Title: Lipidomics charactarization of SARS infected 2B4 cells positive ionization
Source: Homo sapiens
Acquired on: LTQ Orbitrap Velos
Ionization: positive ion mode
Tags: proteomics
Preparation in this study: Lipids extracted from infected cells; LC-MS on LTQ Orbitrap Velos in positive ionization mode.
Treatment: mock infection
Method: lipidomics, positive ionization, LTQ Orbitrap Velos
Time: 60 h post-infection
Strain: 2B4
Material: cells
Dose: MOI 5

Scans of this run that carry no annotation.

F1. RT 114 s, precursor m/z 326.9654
BEGIN PEAKS
95.086 2.1
98.984 62.7
109.102 1.5
120.047 3.0
133.086 2.8
153.069 1.9
174.992 16.4
229.103 1.6
233.036 7.0
238.863 1.6
239.812 3.3
241.812 2.1
251.000 1.5
251.047 2.4
254.962 1.5
268.979 2.1
280.812 3.2
285.009 3.8
297.010 1.4
308.062 4.5
311.940 1.3
326.962 100.0
END PEAKS

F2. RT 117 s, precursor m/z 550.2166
BEGIN PEAKS
99.017 17.8
149.045 58.8
168.200 18.6
184.073 65.6
221.084 100.0
225.044 67.6
231.173 19.6
239.094 73.7
281.054 28.5
299.059 35.9
446.754 24.5
END PEAKS

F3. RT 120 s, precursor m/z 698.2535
BEGIN PEAKS
207.037 14.9
208.934 4.5
221.027 69.6
281.132 16.5
295.092 74.5
317.198 5.2
339.254 3.8
369.161 100.0
439.437 4.6
443.198 22.4
513.454 6.5
517.053 6.7
600.588 16.7
635.535 5.8
644.948 3.7
656.519 4.7
663.369 9.7
669.974 3.7
680.196 19.2
681.154 81.4
688.884 4.2
689.509 5.2
END PEAKS

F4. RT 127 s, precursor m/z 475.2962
BEGIN PEAKS
363.195 14.2
377.347 2.8
415.308 6.1
416.204 22.2
419.220 100.0
420.176 3.1
431.240 2.0
440.155 2.3
457.287 16.8
458.161 6.5
END PEAKS

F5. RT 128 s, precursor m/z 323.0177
BEGIN PEAKS
98.984 1.3
175.001 0.8
214.073 2.4
251.033 2.5
276.815 1.5
295.024 2.9
299.830 0.5
304.024 10.9
305.027 2.9
323.018 100.0
END PEAKS

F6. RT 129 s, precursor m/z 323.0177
BEGIN PEAKS
165.094 3.4
176.049 3.3
180.110 3.1
183.097 3.6
208.989 4.3
221.237 3.8
225.242 7.5
227.173 3.4
235.156 4.5
245.210 7.2
263.081 5.3
265.199 3.0
267.149 12.5
277.219 8.6
279.163 4.6
288.072 3.8
295.101 3.0
304.344 25.4
305.169 100.0
306.011 24.0
306.897 3.5
313.352 4.4
END PEAKS

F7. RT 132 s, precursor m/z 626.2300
BEGIN PEAKS
221.040 36.7
222.121 15.2
223.074 12.1
295.116 19.8
296.058 12.5
297.034 28.3
327.347 9.9
339.336 8.9
341.120 10.0
353.393 9.1
369.118 17.0
370.124 12.0
371.065 45.2
441.343 69.2
445.133 21.9
500.348 9.7
519.278 16.6
582.331 7.1
607.435 20.2
608.308 30.9
609.329 100.0
617.808 7.2
END PEAKS

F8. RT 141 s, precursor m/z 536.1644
BEGIN PEAKS
149.045 40.1
167.055 13.8
221.084 8.6
223.063 8.2
225.043 3.4
239.094 4.6
281.051 60.1
299.061 100.0
326.965 2.5
341.017 7.9
344.976 23.6
359.028 15.2
415.036 35.4
520.917 9.0
END PEAKS

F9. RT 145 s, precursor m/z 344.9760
BEGIN PEAKS
96.994 6.9
120.966 10.9
182.827 8.5
225.043 26.6
243.815 7.7
249.056 7.7
267.064 10.6
269.326 8.4
269.975 11.4
285.078 62.4
288.284 10.5
310.846 7.1
313.219 16.5
317.094 28.6
326.072 35.1
327.072 100.0
327.233 15.9
344.973 45.8
END PEAKS

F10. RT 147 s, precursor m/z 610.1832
BEGIN PEAKS
91.057 15.3
149.045 33.9
167.055 10.1
221.084 47.7
225.043 5.5
239.094 26.0
266.997 5.5
268.978 5.1
281.051 26.3
285.009 100.0
299.061 38.5
339.042 2.5
344.975 16.3
355.069 79.7
400.984 23.7
415.034 4.1
418.994 15.8
END PEAKS

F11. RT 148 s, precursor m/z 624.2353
BEGIN PEAKS
91.057 3.2
132.838 2.5
149.045 40.3
167.055 16.1
184.073 4.2
187.080 3.0
202.974 2.7
209.011 3.6
209.165 2.5
221.084 100.0
225.043 94.9
226.972 2.6
227.022 7.6
239.095 56.5
281.050 21.1
295.103 43.5
299.061 39.4
313.114 7.9
355.065 4.3
359.026 4.9
369.120 13.6
503.081 4.3
END PEAKS

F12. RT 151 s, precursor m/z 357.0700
BEGIN PEAKS
115.058 17.9
133.000 8.3
227.223 6.2
245.169 61.8
265.219 7.9
267.059 44.8
268.025 16.0
268.990 100.0
285.201 6.2
287.025 21.9
296.953 13.1
311.289 10.2
313.090 11.8
315.200 11.1
315.988 8.9
321.111 9.1
327.017 13.0
338.388 24.9
339.208 92.2
340.142 32.7
341.021 20.0
348.907 6.7
END PEAKS

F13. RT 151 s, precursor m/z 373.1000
BEGIN PEAKS
91.057 12.4
93.055 3.9
105.981 3.8
111.044 6.2
187.096 28.2
193.831 4.4
205.161 4.5
227.128 6.4
251.004 3.6
258.033 4.0
270.974 6.5
283.263 18.8
284.195 4.3
285.010 22.8
286.010 13.2
287.006 100.0
301.059 5.1
357.067 45.5
373.104 4.2
END PEAKS

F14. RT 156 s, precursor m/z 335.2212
BEGIN PEAKS
95.085 5.9
102.914 4.2
132.960 4.4
147.933 4.9
149.023 13.8
180.114 4.9
184.147 5.3
259.794 4.5
269.253 4.9
335.218 100.0
END PEAKS

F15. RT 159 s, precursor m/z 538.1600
BEGIN PEAKS
149.045 61.3
151.041 13.9
167.055 21.0
221.084 10.2
223.063 10.2
281.051 47.5
282.051 21.2
283.048 52.8
299.061 84.4
300.062 46.2
301.058 100.0
343.014 9.2
344.975 10.7
345.977 11.4
346.973 26.7
361.025 19.8
416.037 10.1
417.033 53.3
460.949 19.5
520.023 8.5
521.917 28.2
522.916 17.4
END PEAKS

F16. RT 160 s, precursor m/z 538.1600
BEGIN PEAKS
280.999 6.8
282.002 3.3
282.998 10.9
504.262 2.8
505.080 32.9
519.438 3.5
520.151 14.8
521.128 100.0
522.163 2.1
END PEAKS

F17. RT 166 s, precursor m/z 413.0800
BEGIN PEAKS
171.018 2.2
185.050 2.1
223.239 2.3
255.232 4.6
269.196 5.1
301.196 31.1
313.304 5.0
314.338 2.4
342.314 2.3
367.284 2.1
369.021 6.1
370.229 2.4
371.051 2.5
385.233 2.9
394.266 15.9
395.312 50.4
396.101 100.0
397.020 5.3
403.768 11.6
END PEAKS

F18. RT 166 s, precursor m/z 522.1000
BEGIN PEAKS
108.044 6.9
184.073 0.7
432.110 1.4
476.100 1.3
478.115 2.0
494.111 1.0
503.087 0.7
504.094 33.6
505.098 4.4
522.105 100.0
END PEAKS

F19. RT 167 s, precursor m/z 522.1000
BEGIN PEAKS
184.095 6.4
201.177 2.0
398.107 2.3
462.134 4.4
478.109 4.5
479.075 3.1
485.353 2.6
486.404 4.1
487.160 3.5
500.314 2.9
503.172 42.7
504.134 73.8
505.094 100.0
506.295 2.8
512.910 6.6
513.817 5.5
END PEAKS

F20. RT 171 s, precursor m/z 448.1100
BEGIN PEAKS
344.129 3.8
378.277 2.4
387.191 3.6
391.266 2.8
392.116 2.3
395.348 3.1
403.130 2.4
404.185 6.1
412.272 2.0
413.205 3.9
417.254 3.1
429.310 7.0
430.167 41.6
431.179 27.4
432.103 100.0
433.231 2.5
438.706 9.5
END PEAKS

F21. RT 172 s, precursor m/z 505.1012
BEGIN PEAKS
107.989 62.1
280.928 14.1
283.031 11.5
341.161 8.1
351.261 6.7
372.385 7.1
385.877 5.1
411.104 7.7
412.129 19.6
417.074 9.2
461.218 23.3
463.214 8.4
469.222 9.6
470.270 18.3
483.719 5.9
486.262 14.9
487.210 100.0
488.236 47.3
488.999 14.2
495.879 18.9
497.052 7.2
505.104 92.1
END PEAKS

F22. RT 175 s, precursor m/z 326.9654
BEGIN PEAKS
133.033 4.1
175.003 10.9
177.124 2.8
239.116 3.1
250.925 100.0
253.265 2.8
267.323 2.3
271.153 4.1
283.179 2.5
291.272 2.1
297.037 2.8
308.202 5.9
309.142 15.2
310.169 3.7
END PEAKS

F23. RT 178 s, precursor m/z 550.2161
BEGIN PEAKS
146.841 10.5
149.045 37.2
158.016 13.0
176.127 11.4
184.072 22.4
216.880 13.2
221.084 100.0
225.042 45.6
239.095 53.5
281.053 14.2
299.059 25.6
319.655 12.0
322.316 15.3
386.478 13.8
398.835 10.9
415.083 12.4
440.991 11.6
514.063 14.8
END PEAKS

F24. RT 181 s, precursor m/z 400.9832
BEGIN PEAKS
199.054 6.4
201.140 22.9
213.062 13.0
255.265 9.1
298.352 7.6
299.088 25.0
300.179 44.1
301.225 10.2
311.275 6.2
327.091 13.4
329.206 26.1
341.156 11.7
345.229 9.7
354.317 6.1
357.188 12.4
365.176 15.5
373.234 11.4
382.390 17.3
383.220 100.0
384.088 22.8
386.029 72.3
392.712 14.1
END PEAKS

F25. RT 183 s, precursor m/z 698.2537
BEGIN PEAKS
207.033 10.3
221.049 67.7
281.094 11.0
295.033 68.3
369.091 100.0
443.178 16.3
513.434 6.7
517.299 4.6
578.715 5.8
590.998 5.2
597.571 3.2
599.950 10.7
600.770 10.0
609.271 5.1
636.404 4.0
652.492 5.6
654.480 7.7
671.264 2.8
672.939 5.9
679.740 6.7
680.540 28.4
681.349 49.4
END PEAKS

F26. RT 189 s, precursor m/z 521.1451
BEGIN PEAKS
109.127 8.0
283.056 5.7
402.694 4.4
423.205 8.1
436.130 6.0
457.376 4.2
460.264 4.1
461.161 8.7
476.296 12.0
477.436 9.0
479.002 4.6
485.125 5.9
486.127 5.5
492.249 5.3
499.693 5.4
502.336 28.1
503.255 100.0
504.201 69.9
505.259 22.7
511.661 11.1
512.603 8.4
521.144 52.7
END PEAKS

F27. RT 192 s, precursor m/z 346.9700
BEGIN PEAKS
108.044 100.0
109.048 8.6
239.081 8.1
254.045 6.3
269.979 3.3
311.043 3.8
329.051 17.1
END PEAKS

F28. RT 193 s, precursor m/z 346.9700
BEGIN PEAKS
107.993 32.8
173.023 2.3
183.099 2.6
229.166 3.9
239.163 7.4
240.109 3.4
253.177 2.2
262.962 2.5
269.038 2.1
286.243 3.1
287.207 2.2
288.114 2.1
301.184 4.5
311.233 4.0
315.257 3.1
329.129 100.0
330.023 5.2
331.028 4.3
END PEAKS

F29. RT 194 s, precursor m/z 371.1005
BEGIN PEAKS
91.057 14.4
149.045 3.4
266.998 4.7
268.264 3.1
268.978 7.7
281.050 3.1
285.009 100.0
299.061 5.0
339.038 2.5
355.069 40.7
371.100 4.3
END PEAKS

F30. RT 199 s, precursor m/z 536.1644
BEGIN PEAKS
149.045 41.3
167.055 15.4
221.084 9.6
223.063 8.5
225.043 2.6
239.095 4.8
281.051 60.5
299.061 100.0
326.965 3.3
341.017 6.9
344.976 24.3
355.068 2.1
359.028 15.3
415.036 35.0
520.915 2.9
END PEAKS
